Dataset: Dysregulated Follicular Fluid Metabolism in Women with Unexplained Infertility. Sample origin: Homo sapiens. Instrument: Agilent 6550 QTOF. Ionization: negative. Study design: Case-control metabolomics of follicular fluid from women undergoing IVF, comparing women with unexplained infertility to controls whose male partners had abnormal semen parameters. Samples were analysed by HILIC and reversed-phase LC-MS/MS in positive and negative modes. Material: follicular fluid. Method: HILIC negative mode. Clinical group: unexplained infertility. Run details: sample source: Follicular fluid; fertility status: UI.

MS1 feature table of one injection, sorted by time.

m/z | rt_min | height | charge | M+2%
356.9985 | 11.99 | 9.6e2 | - | -
355.0215 | 11.99 | 8.9e2 | - | -
349.0032 | 12.03 | 8.6e2 | - | -
385.0073 | 12.03 | 8.1e2 | - | -
403.0226 | 12.03 | 6.5e2 | - | -
451.0042 | 12.03 | 6.0e2 | - | -
161.0037 | 12.03 | 5.9e2 | - | -
430.9958 | 12.03 | 5.6e2 | - | -
220.7765 | 12.03 | 4.7e2 | - | -
156.8650 | 12.03 | 3.7e2 | - | -
262.9917 | 12.05 | 1.3e3 | - | -
218.9940 | 12.05 | 1.1e3 | - | -
229.0078 | 12.05 | 8.5e2 | - | -
153.0187 | 12.05 | 6.3e2 | - | -
142.0865 | 12.05 | 6.3e2 | - | -
423.0092 | 12.05 | 6.0e2 | - | -
267.9945 | 12.05 | 4.5e2 | - | -
270.9886 | 12.07 | 1.2e3 | - | -
389.0067 | 12.07 | 8.9e2 | - | -
190.0129 | 12.07 | 7.6e2 | - | -
249.9765 | 12.07 | 3.1e2 | - | -
176.9981 | 12.11 | 1.3e3 | - | -
296.9958 | 12.11 | 1.1e3 | - | -
401.0039 | 12.11 | 9.6e2 | - | -
190.0509 | 12.11 | 7.0e2 | - | -
515.2883 | 12.11 | 4.9e2 | - | -
312.2277 | 12.11 | 4.7e2 | - | -
481.3541 | 12.11 | 4.5e2 | - | -
373.9005 | 12.11 | 3.1e2 | - | -
293.1776 | 12.12 | 1.3e3 | - | -
208.9843 | 12.12 | 1.3e3 | - | -
283.1924 | 12.12 | 1.1e3 | - | -
431.3158 | 12.12 | 8.7e2 | - | -
263.0110 | 12.12 | 8.3e2 | - | -
237.0893 | 12.12 | 5.8e2 | - | -
293.2111 | 12.12 | 5.8e2 | - | -
128.0109 | 12.12 | 5.5e2 | - | -
254.0458 | 12.12 | 5.3e2 | - | -
218.0470 | 12.12 | 5.3e2 | - | -
295.1921 | 12.12 | 4.8e2 | - | -
153.0559 | 12.12 | 4.7e2 | - | -
389.0805 | 12.12 | 4.4e2 | - | -
467.3739 | 12.12 | 4.3e2 | - | -
304.9967 | 12.14 | 1.3e3 | - | -
367.0034 | 12.14 | 9.5e2 | - | -
333.0586 | 12.14 | 8.1e2 | - | -
123.0076 | 12.14 | 7.3e2 | - | -
455.0159 | 12.14 | 5.4e2 | - | -
122.0238 | 12.14 | 4.3e2 | - | -
100.9458 | 12.14 | 4.3e2 | - | -
166.9941 | 12.18 | 1.3e3 | - | -
218.9986 | 12.18 | 1.3e3 | - | -
238.9907 | 12.18 | 1.3e3 | - | -
383.0079 | 12.18 | 1.1e3 | - | -
379.0137 | 12.18 | 7.7e2 | - | -
109.0288 | 12.18 | 7.7e2 | - | -
144.0448 | 12.18 | 7.3e2 | - | -
433.0166 | 12.18 | 7.0e2 | - | -
431.0185 | 12.18 | 6.9e2 | - | -
419.0046 | 12.18 | 6.7e2 | - | -
421.0123 | 12.18 | 6.7e2 | - | -
282.0360 | 12.18 | 5.7e2 | - | -
600.1460 | 12.18 | 5.0e2 | - | -
137.8915 | 12.18 | 4.7e2 | - | -
296.9993 | 12.22 | 1.1e3 | - | -
273.1083 | 12.22 | 1.1e3 | - | -
236.0922 | 12.22 | 1.1e3 | - | -
294.9934 | 12.22 | 9.9e2 | - | -
307.1910 | 12.22 | 9.9e2 | - | -
114.0547 | 12.22 | 8.9e2 | - | -
262.0899 | 12.22 | 8.5e2 | - | -
309.1702 | 12.22 | 7.0e2 | - | -
146.0248 | 12.22 | 6.9e2 | - | -
176.0451 | 12.22 | 6.8e2 | - | -
238.0521 | 12.22 | 4.3e2 | - | -
451.3080 | 12.22 | 3.8e2 | - | -
316.9970 | 12.24 | 1.2e3 | - | -
339.0001 | 12.24 | 1.2e3 | - | -
260.9957 | 12.24 | 1.2e3 | - | -
567.3489 | 12.24 | 1.1e3 | - | -
271.0188 | 12.24 | 6.1e2 | - | -
465.0112 | 12.24 | 5.0e2 | - | -
590.3451 | 12.24 | 4.9e2 | - | -
482.3154 | 12.24 | 4.7e2 | - | -
449.0535 | 12.24 | 3.9e2 | - | -
497.2755 | 12.26 | 9.5e2 | - | -
393.0076 | 12.26 | 8.1e2 | - | -
407.0098 | 12.26 | 5.9e2 | - | -
507.3301 | 12.26 | 5.0e2 | - | -
119.9471 | 12.26 | 4.9e2 | - | -
309.2059 | 12.27 | 1.1e3 | - | -
391.0015 | 12.27 | 8.7e2 | - | -
399.0081 | 12.27 | 7.8e2 | - | -
171.0191 | 12.27 | 7.6e2 | - | -
429.0166 | 12.27 | 5.8e2 | - | -
325.9950 | 12.27 | 4.5e2 | - | -
121.0291 | 12.29 | 9.9e2 | - | -
210.9931 | 12.29 | 9.2e2 | - | -
322.9913 | 12.29 | 8.9e2 | - | -
445.0193 | 12.29 | 7.9e2 | - | -
440.9980 | 12.29 | 6.2e2 | - | -
183.1379 | 12.29 | 5.9e2 | - | -
156.1028 | 12.31 | 1.1e3 | - | -
523.2980 | 12.31 | 8.7e2 | 1 | -
389.0082 | 12.31 | 8.4e2 | - | -
190.0108 | 12.31 | 7.3e2 | - | -
138.8753 | 12.31 | 5.9e2 | - | -
115.0368 | 12.31 | 5.9e2 | - | -
556.3144 | 12.31 | 5.5e2 | - | -
313.1719 | 12.31 | 4.8e2 | - | -
526.3529 | 12.31 | 4.5e2 | - | -
255.9902 | 12.31 | 4.0e2 | - | -
371.0065 | 12.34 | 1.2e3 | - | -
381.0007 | 12.34 | 9.3e2 | - | -
506.3252 | 12.34 | 8.8e2 | - | -
464.3043 | 12.34 | 7.5e2 | - | -
156.9934 | 12.34 | 5.3e2 | - | -
689.1902 | 12.34 | 5.1e2 | - | -
186.8740 | 12.34 | 5.0e2 | - | -
600.2878 | 12.34 | 4.2e2 | - | -
102.9998 | 12.34 | 3.8e2 | - | -
193.0868 | 12.34 | 3.6e2 | - | -
183.0308 | 12.34 | 3.4e2 | - | -
327.1794 | 12.34 | 3.4e2 | - | -
104.9961 | 12.40 | 8.6e2 | - | -
479.3382 | 12.40 | 6.6e2 | - | -
139.0003 | 12.40 | 4.6e2 | - | -
347.0964 | 12.40 | 4.5e2 | - | -
166.8329 | 12.40 | 3.5e2 | - | -
334.9995 | 12.42 | 1.3e3 | - | -
348.9988 | 12.42 | 1.2e3 | - | -
284.9942 | 12.42 | 1.0e3 | - | -
342.9986 | 12.42 | 1.0e3 | - | -
161.0054 | 12.42 | 6.2e2 | - | -
427.0097 | 12.42 | 5.8e2 | - | -
359.0993 | 12.42 | 5.3e2 | - | -
266.1509 | 12.42 | 5.0e2 | - | -
463.3066 | 12.42 | 4.8e2 | - | -
525.2961 | 12.42 | 4.7e2 | - | -
198.8047 | 12.42 | 4.3e2 | - | -
495.3341 | 12.42 | 3.6e2 | - | -
172.9994 | 12.45 | 9.2e2 | - | -
374.9984 | 12.45 | 8.1e2 | - | -
257.0672 | 12.45 | 3.6e2 | - | -
161.8424 | 12.45 | 3.3e2 | - | -
290.0886 | 12.47 | 1.2e3 | - | -
453.3225 | 12.47 | 9.3e2 | - | -
181.8379 | 12.47 | 6.8e2 | - | -
281.2481 | 12.47 | 5.6e2 | - | -
465.0198 | 12.47 | 5.1e2 | - | -
299.2589 | 12.47 | 4.8e2 | - | -
441.0255 | 12.47 | 4.7e2 | - | -
439.3430 | 12.47 | 3.9e2 | - | -
319.2645 | 12.47 | 3.1e2 | - | -
569.2461 | 12.49 | 7.5e2 | - | -
372.0089 | 12.49 | 7.3e2 | - | -
165.8943 | 12.49 | 7.0e2 | - | -
443.0125 | 12.49 | 6.7e2 | - | -
108.0523 | 12.49 | 5.8e2 | - | -
220.7708 | 12.49 | 5.0e2 | - | -
193.0536 | 12.49 | 4.8e2 | - | -
254.0425 | 12.49 | 4.5e2 | - | -
341.0017 | 12.50 | 1.2e3 | - | -
278.9947 | 12.50 | 1.1e3 | - | -
328.9978 | 12.50 | 8.8e2 | - | -
387.0016 | 12.50 | 8.4e2 | - | -
146.9662 | 12.50 | 7.1e2 | - | -
137.8875 | 12.50 | 5.0e2 | - | -
461.0119 | 12.50 | 4.9e2 | - | -
481.0127 | 12.50 | 4.7e2 | - | -
208.9895 | 12.55 | 1.2e3 | - | -
289.0020 | 12.55 | 9.9e2 | - | -
352.9997 | 12.55 | 9.1e2 | - | -
403.0081 | 12.55 | 7.7e2 | - | -
413.0115 | 12.55 | 7.3e2 | - | -
137.0245 | 12.55 | 6.9e2 | - | -
112.0400 | 12.55 | 6.7e2 | - | -
427.0182 | 12.55 | 6.3e2 | - | -
249.9772 | 12.55 | 5.7e2 | - | -
127.0002 | 12.55 | 5.6e2 | - | -
437.2203 | 12.55 | 4.4e2 | - | -
489.3589 | 12.55 | 4.2e2 | - | -
176.8189 | 12.59 | 1.2e3 | - | -
321.0039 | 12.59 | 1.2e3 | - | -
209.0029 | 12.59 | 1.1e3 | - | -
185.0033 | 12.59 | 8.4e2 | - | -
159.0288 | 12.59 | 7.8e2 | - | -
377.0056 | 12.59 | 7.2e2 | - | -
241.0965 | 12.59 | 6.4e2 | - | -
103.0004 | 12.59 | 5.5e2 | - | -
250.9366 | 12.59 | 5.0e2 | - | -
160.9993 | 12.59 | 4.9e2 | - | -
389.0773 | 12.59 | 4.3e2 | - | -
401.0015 | 12.60 | 9.5e2 | - | -
463.3437 | 12.60 | 9.5e2 | - | -
423.0096 | 12.60 | 6.2e2 | - | -
483.0069 | 12.60 | 5.4e2 | - | -
448.0118 | 12.60 | 5.1e2 | - | -
460.0772 | 12.60 | 3.3e2 | - | -
256.9936 | 12.62 | 1.1e3 | - | -
